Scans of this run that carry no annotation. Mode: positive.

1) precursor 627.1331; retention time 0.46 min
mz 139.0384, abundance 593; mz 140.0460, abundance 53; mz 163.0385, abundance 53; mz 325.0893, abundance 64; mz 479.9909, abundance 67; mz 542.0100, abundance 172; mz 560.0281, abundance 49; mz 623.0258, abundance 90; mz 624.0354, abundance 999; mz 625.0370, abundance 163

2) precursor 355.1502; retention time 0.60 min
mz 112.0756, abundance 46; mz 130.0859, abundance 51; mz 139.0368, abundance 72; mz 151.0407, abundance 51; mz 153.0559, abundance 67; mz 158.0804, abundance 434; mz 159.0833, abundance 49; mz 163.0388, abundance 999; mz 164.0431, abundance 88; mz 181.0429, abundance 71; mz 181.0704, abundance 122; mz 192.0370, abundance 54; mz 255.0400, abundance 66; mz 273.0468, abundance 108

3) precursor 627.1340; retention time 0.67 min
mz 139.0404, abundance 182; mz 163.0387, abundance 68; mz 305.0628, abundance 37; mz 477.9921, abundance 40; mz 478.9937, abundance 37; mz 540.0129, abundance 45; mz 542.0146, abundance 134; mz 560.0199, abundance 57; mz 622.0273, abundance 49; mz 623.0338, abundance 137; mz 624.0342, abundance 999; mz 625.0357, abundance 81

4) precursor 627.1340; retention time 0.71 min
mz 139.0377, abundance 95; mz 457.9880, abundance 43; mz 542.0134, abundance 125; mz 560.0240, abundance 46; mz 623.0323, abundance 92; mz 624.0336, abundance 999; mz 625.0399, abundance 121

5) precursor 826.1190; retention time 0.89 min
mz 146.0583, abundance 23; mz 159.0918, abundance 11; mz 188.0701, abundance 310; mz 189.0729, abundance 35; mz 205.0957, abundance 123; mz 206.1006, abundance 17; mz 539.9996, abundance 11; mz 622.0289, abundance 999; mz 623.0318, abundance 162; mz 624.0278, abundance 32

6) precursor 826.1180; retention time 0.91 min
mz 146.0607, abundance 25; mz 188.0693, abundance 246; mz 189.0713, abundance 27; mz 205.0966, abundance 137; mz 622.0278, abundance 999; mz 623.0330, abundance 188; mz 624.0364, abundance 40

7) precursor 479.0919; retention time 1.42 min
mz 139.0383, abundance 999; mz 140.0434, abundance 104; mz 163.0384, abundance 59; mz 169.0463, abundance 44; mz 181.0487, abundance 42; mz 194.9939, abundance 54; mz 206.9969, abundance 60; mz 225.0082, abundance 103; mz 243.0184, abundance 142; mz 257.0355, abundance 52; mz 261.0261, abundance 85; mz 319.0145, abundance 56; mz 337.0224, abundance 64; mz 345.0275, abundance 78; mz 363.0384, abundance 253; mz 381.0470, abundance 144; mz 382.0611, abundance 43; mz 393.0449, abundance 67

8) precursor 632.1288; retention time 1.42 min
mz 139.0388, abundance 911; mz 169.0505, abundance 76; mz 181.0488, abundance 99; mz 289.0702, abundance 72; mz 307.0802, abundance 351; mz 308.0817, abundance 77; mz 326.0535, abundance 132; mz 329.0628, abundance 999; mz 330.0660, abundance 120; mz 335.0600, abundance 103; mz 344.0633, abundance 97; mz 363.0391, abundance 214; mz 364.0376, abundance 54; mz 375.0391, abundance 66; mz 381.0496, abundance 124; mz 393.0491, abundance 56; mz 513.0634, abundance 62; mz 531.0796, abundance 79

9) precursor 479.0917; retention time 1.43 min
mz 139.0378, abundance 999; mz 140.0439, abundance 73; mz 163.0380, abundance 93; mz 197.0110, abundance 42; mz 206.9961, abundance 47; mz 217.0035, abundance 52; mz 225.0062, abundance 99; mz 237.0066, abundance 45; mz 243.0168, abundance 157; mz 257.0328, abundance 55; mz 261.0269, abundance 99; mz 271.0127, abundance 44; mz 326.0578, abundance 46; mz 345.0316, abundance 68; mz 349.0236, abundance 43; mz 363.0441, abundance 209; mz 364.0437, abundance 37; mz 381.0486, abundance 111

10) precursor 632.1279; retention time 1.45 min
mz 139.0392, abundance 999; mz 169.0473, abundance 48; mz 181.0479, abundance 121; mz 225.0070, abundance 73; mz 251.0396, abundance 68; mz 289.0697, abundance 101; mz 307.0809, abundance 523; mz 308.0812, abundance 67; mz 326.0564, abundance 127; mz 329.0627, abundance 906; mz 330.0688, abundance 93; mz 335.0586, abundance 128; mz 344.0660, abundance 75; mz 345.0327, abundance 63; mz 347.0697, abundance 68; mz 363.0405, abundance 193; mz 393.0538, abundance 74; mz 531.0825, abundance 74

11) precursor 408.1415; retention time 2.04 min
mz 144.0361, abundance 153; mz 153.0424, abundance 117; mz 166.0437, abundance 204; mz 175.0502, abundance 121; mz 194.0792, abundance 104; mz 195.0568, abundance 80; mz 195.0858, abundance 122; mz 196.0485, abundance 80; mz 204.0615, abundance 243; mz 210.0770, abundance 103; mz 217.0681, abundance 374; mz 223.0680, abundance 129; mz 232.0715, abundance 970; mz 241.0763, abundance 999; mz 269.0558, abundance 74; mz 273.0511, abundance 94; mz 287.0645, abundance 101; mz 320.1054, abundance 335

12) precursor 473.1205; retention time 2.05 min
mz 84.9603, abundance 355; mz 102.9696, abundance 97; mz 195.0882, abundance 87; mz 206.9106, abundance 41; mz 279.0376, abundance 140; mz 287.0606, abundance 42; mz 297.0512, abundance 624; mz 298.0523, abundance 112; mz 301.0708, abundance 32; mz 315.0609, abundance 999; mz 316.0616, abundance 92; mz 317.0623, abundance 37

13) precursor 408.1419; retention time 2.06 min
mz 144.0374, abundance 116; mz 153.0419, abundance 140; mz 166.0446, abundance 270; mz 175.0493, abundance 191; mz 194.0790, abundance 144; mz 195.0873, abundance 130; mz 196.0485, abundance 71; mz 204.0612, abundance 216; mz 210.0759, abundance 96; mz 217.0688, abundance 463; mz 223.0666, abundance 138; mz 232.0714, abundance 995; mz 235.0783, abundance 104; mz 241.0764, abundance 999; mz 269.0551, abundance 115; mz 273.0489, abundance 86; mz 287.0666, abundance 141; mz 320.1059, abundance 355

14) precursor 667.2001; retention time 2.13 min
mz 84.9609, abundance 53; mz 102.9738, abundance 17; mz 195.0864, abundance 42; mz 278.0443, abundance 10; mz 279.0399, abundance 199; mz 280.0413, abundance 28; mz 296.9991, abundance 12; mz 297.0500, abundance 779; mz 298.0530, abundance 86; mz 299.0538, abundance 23; mz 315.0608, abundance 999; mz 316.0627, abundance 129; mz 317.0602, abundance 22; mz 338.0767, abundance 10; mz 473.1180, abundance 42; mz 491.1288, abundance 28

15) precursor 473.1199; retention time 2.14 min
mz 84.9596, abundance 516; mz 102.9698, abundance 114; mz 163.0380, abundance 141; mz 195.0858, abundance 163; mz 269.0570, abundance 52; mz 279.0384, abundance 193; mz 287.0629, abundance 74; mz 297.0490, abundance 874; mz 298.0497, abundance 105; mz 315.0607, abundance 999; mz 316.0644, abundance 82; mz 320.1034, abundance 42

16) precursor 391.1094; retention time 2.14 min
mz 110.0733, abundance 19; mz 138.0647, abundance 160; mz 163.0376, abundance 18; mz 195.0868, abundance 999; mz 196.0903, abundance 102

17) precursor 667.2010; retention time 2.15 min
mz 84.9606, abundance 75; mz 195.0850, abundance 47; mz 279.0409, abundance 214; mz 297.0495, abundance 642; mz 298.0523, abundance 88; mz 315.0603, abundance 999; mz 316.0629, abundance 128; mz 338.0722, abundance 18; mz 376.0764, abundance 30; mz 473.1185, abundance 61; mz 491.1300, abundance 35

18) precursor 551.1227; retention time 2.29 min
mz 135.0439, abundance 52; mz 138.0656, abundance 47; mz 145.0254, abundance 62; mz 163.0388, abundance 611; mz 195.0873, abundance 999; mz 196.0902, abundance 102

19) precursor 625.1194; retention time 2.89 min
mz 139.0378, abundance 34; mz 277.0329, abundance 14; mz 331.9525, abundance 14; mz 351.9611, abundance 12; mz 393.9706, abundance 28; mz 413.9764, abundance 19; mz 415.9719, abundance 18; mz 455.9875, abundance 25; mz 475.9919, abundance 33; mz 477.9907, abundance 42; mz 540.0052, abundance 113; mz 541.0088, abundance 17; mz 558.0154, abundance 43; mz 622.0288, abundance 999; mz 623.0312, abundance 198

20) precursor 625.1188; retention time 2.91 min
mz 139.0378, abundance 28; mz 277.0331, abundance 12; mz 289.9429, abundance 12; mz 331.9541, abundance 18; mz 351.9605, abundance 13; mz 393.9718, abundance 31; mz 413.9744, abundance 27; mz 415.9725, abundance 20; mz 455.9856, abundance 28; mz 457.9811, abundance 10; mz 475.9928, abundance 37; mz 477.9882, abundance 56; mz 540.0055, abundance 135; mz 541.0083, abundance 20; mz 558.0161, abundance 47; mz 622.0287, abundance 999; mz 623.0319, abundance 220

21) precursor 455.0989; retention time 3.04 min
mz 123.0438, abundance 52; mz 139.0388, abundance 999; mz 140.0418, abundance 125; mz 147.0430, abundance 52; mz 179.0001, abundance 70; mz 197.0117, abundance 100; mz 209.0129, abundance 56; mz 213.0077, abundance 48; mz 227.0224, abundance 109; mz 239.0223, abundance 49; mz 245.0325, abundance 96; mz 257.0300, abundance 67; mz 317.0311, abundance 70; mz 319.0591, abundance 48; mz 329.0326, abundance 113; mz 347.0451, abundance 282; mz 348.0473, abundance 48; mz 365.0539, abundance 165

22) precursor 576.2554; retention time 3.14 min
mz 123.0422, abundance 44; mz 139.0400, abundance 47; mz 153.0203, abundance 40; mz 163.0403, abundance 40; mz 177.0548, abundance 190; mz 205.0490, abundance 381; mz 206.0526, abundance 65; mz 250.1066, abundance 999; mz 251.1109, abundance 174; mz 262.1072, abundance 107; mz 271.0594, abundance 36; mz 297.0771, abundance 28; mz 311.0919, abundance 75; mz 313.0695, abundance 42; mz 339.0820, abundance 37; mz 384.1407, abundance 147; mz 385.1467, abundance 34; mz 402.1591, abundance 62

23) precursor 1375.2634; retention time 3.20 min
mz 139.0387, abundance 999; mz 140.0419, abundance 68; mz 151.0381, abundance 210; mz 152.0409, abundance 26; mz 153.0176, abundance 103; mz 163.0391, abundance 25; mz 181.0485, abundance 22; mz 277.0690, abundance 15; mz 289.0701, abundance 367; mz 290.0742, abundance 74; mz 291.0506, abundance 11; mz 307.0820, abundance 80; mz 308.0821, abundance 12; mz 333.0599, abundance 18; mz 437.0876, abundance 11; mz 459.0916, abundance 337; mz 460.0949, abundance 93; mz 461.0987, abundance 25

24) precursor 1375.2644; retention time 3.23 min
mz 139.0388, abundance 999; mz 151.0370, abundance 171; mz 153.0186, abundance 258; mz 163.0394, abundance 160; mz 275.0531, abundance 138; mz 277.0705, abundance 108; mz 287.0553, abundance 83; mz 289.0669, abundance 222; mz 307.0815, abundance 90; mz 333.0618, abundance 307; mz 425.0815, abundance 74; mz 459.0907, abundance 230; mz 460.0894, abundance 93; mz 467.0976, abundance 63; mz 575.1176, abundance 211; mz 607.1006, abundance 67; mz 619.1038, abundance 135; mz 915.1666, abundance 82

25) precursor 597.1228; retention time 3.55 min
mz 139.0388, abundance 999; mz 140.0419, abundance 84; mz 151.0381, abundance 105; mz 153.0167, abundance 80; mz 163.0382, abundance 122; mz 259.0602, abundance 69; mz 303.0517, abundance 39; mz 313.0700, abundance 68; mz 337.0727, abundance 45; mz 353.0732, abundance 37; mz 361.0746, abundance 39; mz 381.0624, abundance 52; mz 382.0733, abundance 36; mz 395.0841, abundance 56; mz 409.0583, abundance 77; mz 410.0686, abundance 41; mz 427.0469, abundance 50; mz 427.0707, abundance 70

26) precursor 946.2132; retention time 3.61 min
mz 123.0451, abundance 13; mz 139.0386, abundance 999; mz 140.0429, abundance 79; mz 141.0424, abundance 14; mz 151.0385, abundance 176; mz 153.0166, abundance 24; mz 167.0333, abundance 243; mz 168.0355, abundance 20; mz 205.0482, abundance 18; mz 289.0697, abundance 195; mz 290.0721, abundance 31; mz 307.0813, abundance 15; mz 308.0819, abundance 14; mz 333.0621, abundance 20; mz 335.0753, abundance 15; mz 473.1070, abundance 65; mz 474.1052, abundance 20

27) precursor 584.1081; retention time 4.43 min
mz 137.0581, abundance 116; mz 139.0390, abundance 999; mz 140.0436, abundance 98; mz 153.0170, abundance 75; mz 181.0508, abundance 52; mz 261.0415, abundance 114; mz 262.0413, abundance 61; mz 381.0500, abundance 64; mz 387.1414, abundance 65; mz 427.0999, abundance 155; mz 483.0619, abundance 239; mz 484.0613, abundance 68; mz 501.0720, abundance 68; mz 558.0245, abundance 69; mz 565.1401, abundance 97; mz 566.1420, abundance 56

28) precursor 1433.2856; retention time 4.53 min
mz 139.0387, abundance 999; mz 153.0178, abundance 142; mz 163.0385, abundance 91; mz 277.0698, abundance 84; mz 283.0594, abundance 118; mz 333.0616, abundance 105; mz 379.0814, abundance 277; mz 391.0819, abundance 167; mz 409.0921, abundance 449; mz 410.0942, abundance 102; mz 427.1012, abundance 81; mz 441.0830, abundance 122; mz 529.1116, abundance 131; mz 547.1224, abundance 134; mz 561.1008, abundance 104; mz 579.1132, abundance 878; mz 580.1157, abundance 287; mz 717.1450, abundance 81

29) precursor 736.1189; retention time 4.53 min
mz 139.0389, abundance 999; mz 140.0420, abundance 166; mz 147.0430, abundance 579; mz 153.0172, abundance 60; mz 287.0546, abundance 149; mz 309.0959, abundance 62; mz 409.0918, abundance 107; mz 465.0507, abundance 113; mz 466.0479, abundance 68; mz 479.0292, abundance 98; mz 483.0573, abundance 120; mz 601.0964, abundance 365; mz 602.0977, abundance 100; mz 603.0845, abundance 82; mz 617.0576, abundance 157; mz 618.0577, abundance 86; mz 621.0854, abundance 68; mz 635.0647, abundance 86

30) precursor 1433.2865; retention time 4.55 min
mz 139.0384, abundance 991; mz 153.0185, abundance 176; mz 163.0388, abundance 195; mz 277.0694, abundance 143; mz 283.0597, abundance 103; mz 333.0596, abundance 235; mz 379.0807, abundance 272; mz 391.0800, abundance 140; mz 409.0908, abundance 450; mz 410.0946, abundance 108; mz 427.1029, abundance 91; mz 441.0837, abundance 148; mz 529.1128, abundance 88; mz 547.1232, abundance 152; mz 561.1006, abundance 98; mz 579.1127, abundance 999; mz 580.1155, abundance 271; mz 717.1449, abundance 143

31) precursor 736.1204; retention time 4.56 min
mz 139.0384, abundance 999; mz 140.0430, abundance 136; mz 147.0451, abundance 112; mz 153.0172, abundance 157; mz 163.0381, abundance 110; mz 287.0537, abundance 75; mz 291.0862, abundance 77; mz 333.0581, abundance 101; mz 367.0789, abundance 105; mz 409.0914, abundance 114; mz 465.0538, abundance 89; mz 483.0617, abundance 115; mz 541.1196, abundance 67; mz 579.1114, abundance 75; mz 601.0969, abundance 354; mz 603.0821, abundance 101; mz 617.0559, abundance 174; mz 635.0649, abundance 91

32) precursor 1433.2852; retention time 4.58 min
mz 139.0386, abundance 761; mz 140.0416, abundance 63; mz 153.0181, abundance 108; mz 163.0382, abundance 102; mz 271.0598, abundance 57; mz 277.0705, abundance 145; mz 333.0601, abundance 647; mz 334.0639, abundance 111; mz 367.0810, abundance 172; mz 379.0823, abundance 54; mz 409.0927, abundance 220; mz 441.0822, abundance 106; mz 547.1237, abundance 138; mz 579.1128, abundance 999; mz 580.1168, abundance 282; mz 581.1202, abundance 57; mz 717.1461, abundance 265; mz 718.1525, abundance 112

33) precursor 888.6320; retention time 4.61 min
mz 129.0554, abundance 61; mz 139.0387, abundance 387; mz 147.0435, abundance 999; mz 148.0475, abundance 107; mz 153.0186, abundance 166; mz 163.0388, abundance 50; mz 165.0533, abundance 80; mz 287.0543, abundance 314; mz 288.0563, abundance 54; mz 291.0840, abundance 93; mz 309.0971, abundance 227; mz 310.0993, abundance 49; mz 333.0644, abundance 79; mz 391.0798, abundance 76; mz 433.1116, abundance 306; mz 434.1125, abundance 62; mz 721.1174, abundance 59; mz 753.0987, abundance 58

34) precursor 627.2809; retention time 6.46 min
mz 507.2504, abundance 44; mz 542.0157, abundance 85; mz 567.2607, abundance 254; mz 568.2618, abundance 123; mz 624.0336, abundance 521; mz 625.0367, abundance 84; mz 627.2817, abundance 999

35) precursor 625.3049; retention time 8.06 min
mz 289.9450, abundance 13; mz 331.9546, abundance 15; mz 351.9604, abundance 14; mz 353.9568, abundance 10; mz 393.9723, abundance 33; mz 413.9770, abundance 15; mz 415.9719, abundance 14; mz 455.9877, abundance 21; mz 475.9937, abundance 38; mz 477.9921, abundance 49; mz 540.0081, abundance 109; mz 541.0066, abundance 21; mz 558.0153, abundance 50; mz 622.0292, abundance 999; mz 623.0322, abundance 264; mz 625.3099, abundance 13

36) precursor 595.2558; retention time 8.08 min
mz 535.2329, abundance 218; mz 536.2346, abundance 115; mz 567.2615, abundance 89; mz 568.2604, abundance 54; mz 595.2525, abundance 999

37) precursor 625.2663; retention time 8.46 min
mz 331.9566, abundance 14; mz 393.9705, abundance 37; mz 413.9763, abundance 27; mz 415.9739, abundance 21; mz 455.9885, abundance 24; mz 475.9942, abundance 34; mz 477.9896, abundance 60; mz 521.2548, abundance 14; mz 538.2587, abundance 41; mz 539.2589, abundance 16; mz 540.0052, abundance 125; mz 541.0124, abundance 27; mz 558.0161, abundance 50; mz 565.2434, abundance 29; mz 566.2487, abundance 26; mz 622.0296, abundance 999; mz 623.0321, abundance 260; mz 625.2675, abundance 84

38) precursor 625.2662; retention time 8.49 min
mz 269.9389, abundance 12; mz 289.9427, abundance 15; mz 331.9539, abundance 24; mz 351.9586, abundance 16; mz 393.9729, abundance 43; mz 413.9753, abundance 30; mz 415.9706, abundance 28; mz 455.9884, abundance 31; mz 475.9941, abundance 39; mz 477.9883, abundance 66; mz 538.2589, abundance 17; mz 540.0063, abundance 149; mz 541.0083, abundance 26; mz 558.0159, abundance 55; mz 565.2422, abundance 14; mz 622.0291, abundance 999; mz 623.0318, abundance 252; mz 625.2647, abundance 34

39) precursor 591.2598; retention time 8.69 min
mz 487.2505, abundance 55; mz 531.2371, abundance 53; mz 532.2421, abundance 58; mz 533.2595, abundance 42; mz 588.5522, abundance 200; mz 589.5562, abundance 55; mz 591.2615, abundance 999

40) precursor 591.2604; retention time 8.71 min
mz 459.2264, abundance 19; mz 459.2573, abundance 14; mz 460.2281, abundance 15; mz 473.2361, abundance 26; mz 487.2504, abundance 59; mz 488.2513, abundance 18; mz 505.2284, abundance 26; mz 531.2415, abundance 111; mz 532.2460, abundance 101; mz 533.2566, abundance 165; mz 534.2634, abundance 32; mz 564.2326, abundance 14; mz 565.2778, abundance 18; mz 587.5482, abundance 14; mz 588.5487, abundance 66; mz 589.2491, abundance 53; mz 589.5601, abundance 18; mz 591.2614, abundance 999

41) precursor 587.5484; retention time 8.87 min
mz 533.2588, abundance 240; mz 587.5502, abundance 999

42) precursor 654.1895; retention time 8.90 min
mz 494.1516, abundance 180; mz 495.1673, abundance 48; mz 496.1538, abundance 53; mz 522.1382, abundance 42; mz 537.1711, abundance 28; mz 538.1824, abundance 31; mz 539.2404, abundance 220; mz 540.2411, abundance 111; mz 541.2637, abundance 29; mz 594.1685, abundance 999; mz 595.1725, abundance 430; mz 596.1691, abundance 476; mz 597.1655, abundance 101; mz 651.2869, abundance 34

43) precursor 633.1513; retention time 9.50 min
mz 633.1494, abundance 999

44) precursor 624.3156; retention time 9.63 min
mz 460.2236, abundance 20; mz 461.2335, abundance 22; mz 533.2552, abundance 22; mz 540.0054, abundance 22; mz 561.2863, abundance 234; mz 562.2895, abundance 104; mz 563.2913, abundance 20; mz 593.2769, abundance 34; mz 594.2809, abundance 15; mz 621.3079, abundance 999; mz 622.0287, abundance 214; mz 622.3112, abundance 528; mz 624.3162, abundance 15

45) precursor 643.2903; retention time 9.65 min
mz 539.2426, abundance 18; mz 643.2905, abundance 999

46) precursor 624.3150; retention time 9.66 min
mz 459.2188, abundance 14; mz 460.2250, abundance 20; mz 461.2327, abundance 24; mz 473.2342, abundance 13; mz 477.9891, abundance 16; mz 505.2258, abundance 13; mz 533.2557, abundance 22; mz 540.0057, abundance 52; mz 558.0167, abundance 18; mz 561.2864, abundance 252; mz 562.2908, abundance 108; mz 563.2932, abundance 21; mz 593.2787, abundance 40; mz 594.2808, abundance 16; mz 621.3082, abundance 999; mz 622.0293, abundance 479; mz 622.3115, abundance 508; mz 624.3153, abundance 14

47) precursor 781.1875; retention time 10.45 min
mz 184.0687, abundance 43; mz 781.1893, abundance 999

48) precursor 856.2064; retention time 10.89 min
mz 317.8771, abundance 71; mz 856.2097, abundance 999

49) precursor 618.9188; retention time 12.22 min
mz 195.9696, abundance 191; mz 263.9601, abundance 250; mz 331.9507, abundance 188; mz 368.9521, abundance 263; mz 393.9659, abundance 327; mz 476.0085, abundance 173; mz 477.9853, abundance 509; mz 540.0035, abundance 999; mz 558.0153, abundance 247; mz 615.5801, abundance 822; mz 616.5808, abundance 799

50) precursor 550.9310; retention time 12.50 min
mz 298.3460, abundance 521; mz 368.9489, abundance 999; mz 386.9662, abundance 527

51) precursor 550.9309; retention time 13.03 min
mz 220.9512, abundance 999; mz 298.3472, abundance 855; mz 368.9513, abundance 855; mz 549.3215, abundance 888

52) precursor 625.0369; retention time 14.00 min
mz 331.9519, abundance 12; mz 393.9698, abundance 22; mz 413.9757, abundance 13; mz 415.9706, abundance 16; mz 455.9857, abundance 20; mz 475.9932, abundance 27; mz 477.9880, abundance 41; mz 540.0056, abundance 113; mz 541.0087, abundance 11; mz 558.0161, abundance 42; mz 622.0289, abundance 999; mz 623.0324, abundance 181

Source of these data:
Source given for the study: food metagenome
Mass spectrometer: maXis
Study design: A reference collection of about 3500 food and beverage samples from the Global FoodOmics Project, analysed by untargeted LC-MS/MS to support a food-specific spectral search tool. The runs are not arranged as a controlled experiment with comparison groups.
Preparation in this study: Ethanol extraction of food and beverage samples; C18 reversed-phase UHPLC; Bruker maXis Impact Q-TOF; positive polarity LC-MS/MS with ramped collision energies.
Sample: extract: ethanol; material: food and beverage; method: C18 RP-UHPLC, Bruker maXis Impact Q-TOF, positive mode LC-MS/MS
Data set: Global Foodomics dataset 3500
